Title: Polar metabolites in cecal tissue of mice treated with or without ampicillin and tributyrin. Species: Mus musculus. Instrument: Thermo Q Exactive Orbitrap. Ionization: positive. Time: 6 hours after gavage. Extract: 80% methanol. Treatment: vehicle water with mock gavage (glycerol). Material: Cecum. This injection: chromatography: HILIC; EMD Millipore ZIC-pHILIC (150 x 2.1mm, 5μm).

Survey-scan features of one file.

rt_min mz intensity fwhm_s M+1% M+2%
19.61 140.082 1.1e5 262 - -
19.61 250.892 5.7e4 47 - -
19.64 100.075 3.9e5 16 7 -
19.64 386.206 1.8e5 23 23 -
19.64 72.985 1.4e5 26 - -
19.64 218.186 1.0e5 47 - -
19.64 219.083 1.0e5 20 - -
19.64 184.124 9.7e4 31 - -
19.70 252.163 1.3e5 18 26 -
19.70 308.091 1.3e5 20 - -
19.70 184.920 9.4e4 93 - -
19.70 58.065 6.8e4 18 - -
19.74 213.075 9.1e4 20 - -
19.74 139.050 5.6e4 408 - -
19.74 253.122 5.4e4 446 - -
19.77 146.980 1.5e5 171 - -
19.77 325.160 7.3e4 24 - -
19.77 338.341 7.0e4 180 - -
19.83 164.930 2.5e5 125 - -
19.87 144.927 4.3e5 270 - -
19.87 132.077 3.5e5 139 - -
19.87 190.107 3.4e5 454 - -
19.87 104.107 2.5e5 63 - -
19.87 58.065 5.9e4 8 - -
19.97 142.948 3.5e5 182 - -
20.00 250.051 4.5e5 433 8 9
20.03 58.065 5.5e4 14 - -
20.07 72.985 9.3e4 55 - -
20.16 89.107 6.8e5 83 - -
20.16 100.076 5.0e5 216 - -
20.16 180.904 1.5e5 121 - -
20.16 73.065 5.8e4 455 - -
20.20 126.055 5.9e4 121 - -
20.43 58.065 6.8e4 16 - -
20.92 104.107 2.8e5 22 - -
20.96 158.922 1.1e5 264 - -
20.99 72.985 8.2e4 20 - -
21.02 58.065 6.4e4 28 - -
21.25 58.065 6.7e4 8 - -
21.32 72.986 8.8e4 10 - -
21.39 86.060 4.7e5 468 - -
21.42 72.986 7.0e4 8 - -
21.55 58.065 6.8e4 26 - -
21.72 158.916 1.0e5 20 - -
21.75 180.898 5.6e4 20 - -
21.92 72.985 8.7e4 30 - -
21.95 58.065 5.9e4 8 - -
21.98 244.191 1.2e5 462 - -
22.31 58.065 7.3e4 22 - -
22.31 126.055 5.5e4 24 - -
22.48 72.985 8.1e4 46 - -
22.54 256.165 6.2e4 445 - -
22.61 58.065 6.5e4 8 - -
22.71 126.055 6.3e4 24 - -
22.87 126.077 7.0e4 326 - -
22.87 58.065 6.0e4 12 - -
22.94 105.074 1.8e5 468 - -
22.94 209.069 5.5e4 376 - -
22.97 126.055 5.6e4 18 - -
23.07 142.948 1.7e5 149 - -
23.17 72.986 8.7e4 28 - -
23.27 58.065 6.4e4 22 - -
23.34 146.165 1.5e5 489 - -
23.37 153.033 9.2e4 378 - -
23.37 126.055 5.9e4 10 - -
23.44 117.066 6.5e4 474 - -
23.47 58.065 5.9e4 10 - -
23.47 126.055 5.5e4 18 - -
23.60 187.133 8.6e4 466 - -
23.74 106.086 2.6e5 493 - -
23.80 58.065 6.4e4 18 - -
23.87 236.113 8.7e4 441 - -
24.03 169.046 6.6e4 342 - -
24.27 135.101 5.0e5 480 - -
24.30 72.985 8.3e4 44 - -
24.40 194.084 3.9e5 454 - -
24.43 134.081 6.2e5 474 - -
24.43 84.056 1.9e5 478 - -
24.60 109.076 6.2e4 362 - -
24.66 72.986 7.4e4 16 - -
24.73 192.062 8.0e4 397 - -
24.90 172.097 5.5e4 458 - -
24.96 140.082 1.8e5 344 - -
25.00 151.035 6.0e5 419 13 -
25.00 167.013 2.1e5 352 - -
25.00 72.986 8.5e4 14 - -
25.29 76.076 6.3e4 503 - -
25.33 144.048 4.1e5 165 - -
25.36 74.060 2.5e5 223 - -
25.39 138.066 9.1e4 346 - -
25.43 100.076 4.8e5 165 - -
25.43 113.071 9.8e4 506 - -
25.43 91.095 7.1e4 447 - -
25.43 58.065 6.5e4 60 - -
25.43 197.017 5.6e4 181 - -
25.46 72.986 8.2e4 28 - -
25.46 126.055 6.8e4 121 - -
25.49 89.060 7.8e4 671 - -
25.69 110.060 7.2e4 513 - -
25.69 174.112 6.6e4 462 - -
25.79 126.055 5.9e4 18 - -
25.86 72.986 8.2e4 16 - -
25.89 97.076 6.8e4 506 - -
25.96 89.071 1.1e5 511 - -
25.96 116.143 6.0e4 380 - -
26.09 72.986 8.3e4 24 - -
26.16 58.065 6.7e4 28 - -
26.25 101.115 1.1e5 510 - -
26.29 79.021 5.4e5 577 - -
26.29 100.050 1.1e5 493 - -
26.29 100.039 1.0e5 472 - -
26.29 83.085 8.8e4 492 - -
26.29 143.040 8.5e4 262 - -
26.29 126.077 7.4e4 171 - -
26.35 158.117 1.2e5 512 - -
26.39 124.087 1.7e5 528 - -
26.39 151.096 1.5e5 500 - -
26.39 119.039 8.1e4 239 - -
26.39 58.065 5.7e4 28 - -
26.42 72.986 8.5e4 14 - -
26.42 171.102 6.4e4 445 - -
26.45 125.986 6.7e4 370 - -
26.45 126.055 6.7e4 30 - -
26.45 103.131 6.3e4 472 - -
26.49 124.039 1.5e5 741 - -
26.55 147.149 1.5e5 50 - -
26.59 98.071 8.0e4 516 - -
26.79 58.065 5.6e4 38 - -
26.82 72.986 8.1e4 42 - -
26.85 107.070 7.7e4 356 - -
26.88 332.162 7.3e4 16 - -
26.92 290.269 7.8e4 14 - -
26.92 220.133 5.8e4 16 - -
26.92 111.092 5.7e4 517 - -
26.95 278.211 2.7e5 12 23 -
26.95 222.149 1.1e5 12 - -
26.95 296.258 6.1e4 12 - -
26.95 298.274 5.6e4 12 - -
26.95 149.023 5.3e4 18 - -
26.95 352.321 5.3e4 12 - -
26.98 163.133 4.3e5 457 10 -
26.98 228.196 3.4e5 16 13 -
26.98 282.279 2.2e5 16 19 -
26.98 280.263 2.1e5 14 24 -
26.98 155.107 1.4e5 474 - -
26.98 226.180 9.9e4 147 - -
26.98 109.101 9.3e4 129 - -
26.98 200.164 9.2e4 24 - -
26.98 208.170 8.9e4 14 - -
26.98 214.180 7.3e4 18 - -
26.98 173.117 6.2e4 340 - -
26.98 186.149 5.4e4 143 - -
27.02 242.248 9.3e4 16 - -
27.02 235.180 9.1e4 14 - -
27.02 256.263 9.1e4 16 - -
27.02 186.185 6.0e4 34 - -
27.02 168.138 5.7e4 22 - -
27.02 250.180 5.7e4 14 - -
27.02 263.212 5.6e4 14 - -
27.08 229.170 6.6e4 18 - -
27.09 663.453 3.3e5 20 45 12
27.09 680.480 1.9e5 18 47 11
27.12 193.134 6.4e4 38 - -
27.12 701.409 5.9e4 18 44 15
27.25 274.274 1.2e5 24 - -
27.26 537.535 2.9e5 30 38 7
27.28 202.180 3.2e5 679 13 -
27.28 246.243 5.8e4 28 - -
27.49 565.566 2.7e5 44 41 9
27.52 184.920 5.5e4 92 - -
27.55 72.986 5.6e4 8 - -
27.86 593.598 6.0e4 64 - -
27.88 59.061 2.2e5 67 - -
29.07 72.986 5.5e4 30 - -
